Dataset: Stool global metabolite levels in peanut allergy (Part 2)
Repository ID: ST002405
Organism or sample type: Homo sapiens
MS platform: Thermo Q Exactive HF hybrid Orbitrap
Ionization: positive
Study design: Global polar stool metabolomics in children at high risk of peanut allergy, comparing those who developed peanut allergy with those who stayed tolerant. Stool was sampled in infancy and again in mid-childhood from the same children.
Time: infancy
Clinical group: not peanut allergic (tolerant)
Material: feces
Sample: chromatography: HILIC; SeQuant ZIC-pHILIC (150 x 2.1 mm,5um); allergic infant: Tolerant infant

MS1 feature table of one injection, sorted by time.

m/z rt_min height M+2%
378.1252 7.86 8.3e5 -
378.1284 7.86 6.9e5 -
250.0868 7.86 6.5e5 -
388.1695 7.86 5.3e5 -
451.1912 7.86 5.1e5 -
204.1236 7.86 4.6e5 -
614.1686 7.86 3.8e5 -
292.1373 7.86 3.8e5 -
360.2032 7.86 3.6e5 -
266.1736 7.86 3.4e5 -
225.0763 7.86 3.3e5 -
290.1098 7.86 3.1e5 -
281.0756 7.86 2.3e5 -
70.0657 7.86 2.2e5 -
276.1564 7.86 2.1e5 -
85.0525 7.86 1.8e5 -
231.0976 7.86 1.7e5 -
487.1882 7.86 1.7e5 -
375.1865 7.86 1.7e5 -
130.4033 7.86 1.6e5 -
152.0570 7.86 1.5e5 -
129.9961 7.86 1.4e5 -
471.7631 7.86 1.4e5 -
344.1829 7.86 1.4e5 -
258.1445 7.86 1.4e5 -
152.0321 7.89 7.3e5 -
261.1455 7.89 6.6e5 -
131.0474 7.89 2.7e5 -
193.0588 7.89 2.6e5 -
132.0662 7.89 2.0e5 -
329.1440 7.89 1.6e5 -
431.2126 7.89 1.6e5 -
281.0728 7.89 1.5e5 -
267.0976 7.89 1.5e5 -
401.2010 7.89 1.5e5 -
200.0919 7.89 1.4e5 -
506.2310 7.89 1.3e5 -
236.1828 7.89 1.3e5 -
247.0937 7.89 1.3e5 -
130.0773 7.92 8.3e5 -
132.1303 7.92 7.7e5 -
174.1128 7.92 6.7e5 -
358.2129 7.92 6.0e5 -
186.0764 7.92 4.8e5 -
256.1401 7.92 4.7e5 -
227.0427 7.92 4.5e5 -
318.1673 7.92 4.1e5 -
614.1758 7.92 3.3e5 -
167.0567 7.92 3.2e5 -
176.0922 7.92 2.7e5 -
234.1486 7.92 2.3e5 -
651.2855 7.92 1.9e5 -
195.0621 7.92 1.9e5 -
344.1794 7.92 1.8e5 -
326.1805 7.92 1.8e5 -
213.1233 7.92 1.7e5 -
188.1115 7.92 1.6e5 -
597.1441 7.92 1.6e5 -
168.0902 7.92 1.5e5 -
373.2321 7.92 1.4e5 -
661.3237 7.92 1.3e5 -
261.1432 7.96 8.0e5 -
256.1383 7.96 5.4e5 -
358.2166 7.96 4.8e5 -
426.1957 7.96 4.7e5 -
173.0926 7.96 4.7e5 -
213.0855 7.96 4.7e5 -
426.2000 7.96 4.6e5 -
140.0684 7.96 3.1e5 -
138.1157 7.96 2.7e5 -
232.1301 7.96 2.2e5 -
208.1187 7.96 2.0e5 -
300.3450 7.96 1.9e5 -
228.0492 7.96 1.3e5 -
335.1795 7.98 7.0e5 -
186.0767 7.98 6.0e5 -
132.0763 7.98 5.1e5 -
213.0836 7.98 3.9e5 -
104.0712 7.98 3.7e5 -
112.0510 7.98 2.8e5 -
261.0929 7.98 2.0e5 -
187.0717 7.98 1.7e5 -
128.0708 7.98 1.6e5 -
86.1114 7.98 1.4e5 -
191.1500 7.98 1.3e5 -
118.1096 8.02 7.2e5 -
180.0880 8.02 4.7e5 -
69.0707 8.02 4.0e5 -
319.1928 8.02 2.5e5 -
189.1335 8.02 2.2e5 -
190.1080 8.02 1.8e5 -
660.8230 8.02 1.7e5 -
234.0974 8.02 1.5e5 -
204.0329 8.02 1.3e5 -
133.0992 8.04 8.9e5 -
173.0673 8.04 8.9e5 -
118.0631 8.04 8.8e5 -
335.1823 8.04 6.5e5 -
159.0767 8.04 6.2e5 -
178.0537 8.04 6.0e5 -
322.1952 8.04 6.0e5 -
114.0917 8.04 4.6e5 -
253.1282 8.04 3.1e5 -
138.1222 8.04 2.4e5 -
129.0661 8.04 2.3e5 -
145.0973 8.04 2.1e5 -
190.0846 8.04 2.0e5 -
235.1642 8.04 2.0e5 -
548.2591 8.04 1.8e5 -
147.0654 8.04 1.8e5 -
256.1168 8.04 1.4e5 -
86.0825 8.04 1.4e5 -
118.3917 8.04 1.3e5 -
241.1172 8.04 1.3e5 -
415.1815 8.04 1.3e5 -
74.0971 8.04 1.3e5 -
285.8357 8.04 1.3e5 -
138.1160 8.08 3.0e5 -
397.1943 8.08 2.8e5 -
249.1245 8.08 2.8e5 -
397.1988 8.08 2.7e5 -
119.0837 8.08 2.4e5 -
131.7420 8.08 2.1e5 -
207.0658 8.08 1.9e5 -
117.7821 8.08 1.6e5 -
132.0753 8.11 6.5e5 -
154.0502 8.11 5.6e5 -
267.1040 8.11 3.0e5 -
309.6878 8.11 1.5e5 -
379.1728 8.13 3.8e5 -
249.1220 8.13 3.2e5 -
150.0924 8.13 2.8e5 -
217.1557 8.13 2.8e5 -
292.1514 8.13 2.6e5 -
212.1121 8.13 2.0e5 -
167.0568 8.13 1.9e5 -
187.1443 8.13 1.7e5 -
182.1028 8.13 1.6e5 -
353.1917 8.13 1.5e5 -
176.0376 8.13 1.4e5 -
262.1293 8.13 1.4e5 -
81.0535 8.13 1.4e5 -
106.0504 8.16 5.9e5 -
266.1231 8.16 5.4e5 -
172.0967 8.16 5.2e5 -
266.1256 8.16 4.8e5 -
138.0486 8.16 2.5e5 -
175.0293 8.16 2.2e5 -
185.0922 8.16 2.1e5 -
338.1357 8.16 2.1e5 -
420.2316 8.16 1.9e5 -
276.1790 8.16 1.9e5 -
141.0660 8.16 1.6e5 -
103.1235 8.16 1.3e5 -
150.0247 8.19 6.2e5 -
139.0200 8.19 6.0e5 -
376.1510 8.19 4.5e5 -
290.1407 8.19 2.9e5 -
102.0552 8.19 2.7e5 -
292.1484 8.19 2.7e5 -
185.0921 8.19 2.5e5 -
188.1282 8.19 1.9e5 -
387.1848 8.19 1.7e5 -
198.0758 8.19 1.6e5 -
292.1848 8.19 1.6e5 -
176.0688 8.19 1.6e5 -
349.1703 8.19 1.5e5 -
250.1273 8.19 1.3e5 -
139.0797 8.22 7.8e5 -
311.1225 8.22 4.2e5 -
144.9824 8.22 3.0e5 -
231.1690 8.22 2.8e5 -
299.0970 8.22 2.3e5 -
170.0814 8.22 2.0e5 -
232.1174 8.22 1.7e5 -
227.0648 8.22 1.6e5 -
475.2458 8.22 1.4e5 -
70.0658 8.22 1.3e5 -
150.0914 8.24 7.9e5 -
151.0580 8.24 7.0e5 -
172.0972 8.24 5.9e5 -
140.0476 8.24 5.5e5 -
102.0556 8.24 4.6e5 -
161.1291 8.24 3.1e5 -
310.1445 8.24 2.8e5 -
311.1194 8.24 2.8e5 -
93.0452 8.24 2.7e5 -
449.2298 8.24 2.6e5 -
151.0556 8.24 2.5e5 -
175.1138 8.24 1.9e5 -
149.6225 8.24 1.7e5 -
439.2434 8.24 1.6e5 -
139.4409 8.24 1.6e5 -
138.6613 8.24 1.6e5 -
150.4963 8.24 1.6e5 -
269.1056 8.24 1.5e5 -
176.1284 8.24 1.4e5 -
292.1879 8.24 1.3e5 -
121.0400 8.27 6.9e5 -
291.1897 8.27 4.8e5 -
